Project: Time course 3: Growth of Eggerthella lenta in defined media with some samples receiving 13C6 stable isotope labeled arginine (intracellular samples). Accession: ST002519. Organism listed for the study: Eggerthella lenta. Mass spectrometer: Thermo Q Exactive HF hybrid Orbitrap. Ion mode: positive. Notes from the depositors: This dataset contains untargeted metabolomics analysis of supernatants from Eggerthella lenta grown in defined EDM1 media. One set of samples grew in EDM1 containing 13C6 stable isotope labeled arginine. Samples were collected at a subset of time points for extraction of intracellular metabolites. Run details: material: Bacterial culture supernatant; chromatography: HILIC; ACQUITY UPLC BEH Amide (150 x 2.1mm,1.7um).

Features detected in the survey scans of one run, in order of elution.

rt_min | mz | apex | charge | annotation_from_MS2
4.45 | 144.9823 | 1.4e7 | - |
4.45 | 103.9556 | 1.3e6 | - |
4.45 | 86.0965 | 8.7e5 | - | C5H12N+
4.45 | 72.9372 | 7.1e5 | - |
4.48 | 74.0965 | 1.3e7 | - |
4.50 | 98.5121 | 8.6e5 | - |
4.50 | 246.8623 | 5.7e5 | - |
4.50 | 144.1021 | 5.5e5 | - |
4.51 | 113.9638 | 3.5e6 | - |
4.51 | 136.0619 | 3.9e5 | - | C5H6N5+
4.53 | 158.0271 | 6.7e6 | - |
4.53 | 77.0389 | 6.0e5 | 1 |
4.55 | 74.0965 | 1.2e7 | - |
4.55 | 72.0809 | 7.4e5 | - |
4.56 | 113.9638 | 3.7e6 | - |
4.56 | 199.1887 | 1.7e6 | - |
4.60 | 132.1020 | 2.7e6 | - |
4.60 | 105.0700 | 1.2e6 | 1 |
4.60 | 122.0965 | 9.2e5 | 1 | C8H12N+
4.60 | 75.0999 | 6.1e5 | - |
4.60 | 130.1592 | 4.6e5 | - |
4.63 | 113.9638 | 3.0e6 | - |
4.64 | 158.0272 | 6.3e6 | - |
4.67 | 98.5121 | 1.0e6 | - |
4.70 | 74.0965 | 1.3e7 | - |
4.70 | 72.0809 | 8.5e5 | - |
4.71 | 141.9587 | 3.3e7 | - |
4.71 | 103.9557 | 1.4e6 | - |
4.71 | 72.9372 | 8.3e5 | - |
4.72 | 97.9689 | 7.2e6 | - |
4.72 | 77.0390 | 6.5e5 | - |
4.72 | 285.8938 | 5.8e5 | - |
4.72 | 95.9735 | 4.5e5 | - |
4.73 | 113.9638 | 3.7e6 | 1 |
4.73 | 86.0965 | 1.0e6 | - | C5H12N+
4.77 | 114.0663 | 2.6e6 | 1 |
4.80 | 74.0965 | 1.4e7 | - |
4.82 | 287.8891 | 4.3e6 | 1 |
4.82 | 328.9157 | 2.0e6 | 1 |
4.83 | 141.9588 | 3.2e7 | - |
4.83 | 118.0653 | 4.2e6 | - |
4.83 | 113.9638 | 3.8e6 | - |
4.83 | 98.5121 | 1.6e6 | - |
4.84 | 158.0272 | 6.2e6 | - |
4.85 | 103.9557 | 1.3e6 | 1 |
4.85 | 86.0966 | 8.7e5 | - |
4.88 | 74.0965 | 1.4e7 | - |
4.89 | 87.0918 | 9.3e5 | - | C4H11N2+
4.90 | 125.1075 | 5.1e5 | - |
4.91 | 98.5121 | 1.7e6 | - |
4.93 | 113.9638 | 3.5e6 | - |
4.93 | 124.0871 | 9.1e5 | 1 | C6H10N3+
4.93 | 102.1279 | 7.6e5 | - |
4.93 | 60.0446 | 6.4e5 | - |
4.93 | 143.9593 | 6.3e5 | - |
5.00 | 77.0390 | 7.0e5 | - |
5.01 | 74.0965 | 1.3e7 | - |
5.06 | 86.0965 | 7.6e5 | - |
5.06 | 60.0446 | 7.2e5 | - |
5.07 | 74.0965 | 1.4e7 | - |
5.07 | 113.9639 | 3.1e6 | - |
5.08 | 158.0272 | 6.6e6 | - |
5.08 | 124.0871 | 1.0e6 | - | C6H10N3+
5.08 | 116.0707 | 9.4e5 | - | C5H9NO2 [M+H]+
5.08 | 110.0202 | 8.6e5 | - |
5.08 | 104.1071 | 3.3e6 | 1 |
5.10 | 77.0390 | 6.2e5 | - |
5.12 | 118.0653 | 4.5e6 | - |
5.12 | 98.5121 | 2.1e6 | - |
5.12 | 110.0202 | 8.5e5 | - |
5.13 | 97.9689 | 5.2e6 | - |
5.16 | 98.5122 | 2.1e6 | - |
5.18 | 74.0965 | 1.4e7 | - |
5.18 | 72.0809 | 8.2e5 | - |
5.18 | 60.0446 | 7.7e5 | - |
5.21 | 158.0272 | 6.8e6 | - |
5.21 | 72.0809 | 7.8e5 | - |
5.21 | 77.0390 | 6.6e5 | - |
5.24 | 113.9638 | 2.6e6 | - |
5.26 | 72.0809 | 7.9e5 | - |
5.26 | 60.0446 | 7.9e5 | - |
5.31 | 113.9638 | 2.4e6 | - |
5.32 | 74.0965 | 1.3e7 | 1 |
5.33 | 87.0918 | 1.1e6 | - | C4H11N2+
5.33 | 110.0202 | 8.0e5 | - |
5.34 | 60.0446 | 7.9e5 | - |
5.34 | 77.0390 | 6.2e5 | 1 |
5.35 | 98.5122 | 1.6e6 | - |
5.35 | 124.0871 | 1.0e6 | - | C6H10N3+
5.36 | 132.1021 | 3.1e6 | - | C6H14NO2+
5.36 | 86.0965 | 1.0e6 | - |
5.36 | 116.0708 | 9.9e5 | - | C5H9NO2 [M+H]+
5.38 | 74.0965 | 1.3e7 | - |
5.38 | 77.0390 | 6.6e5 | - |
5.39 | 124.0871 | 8.2e5 | - | C6H10N3+
5.42 | 72.0809 | 7.8e5 | - |
5.43 | 113.9639 | 2.1e6 | - |
5.43 | 87.0918 | 1.2e6 | - |
5.43 | 115.0867 | 4.0e5 | - | C5H11N2O+
5.44 | 60.0446 | 7.7e5 | - |
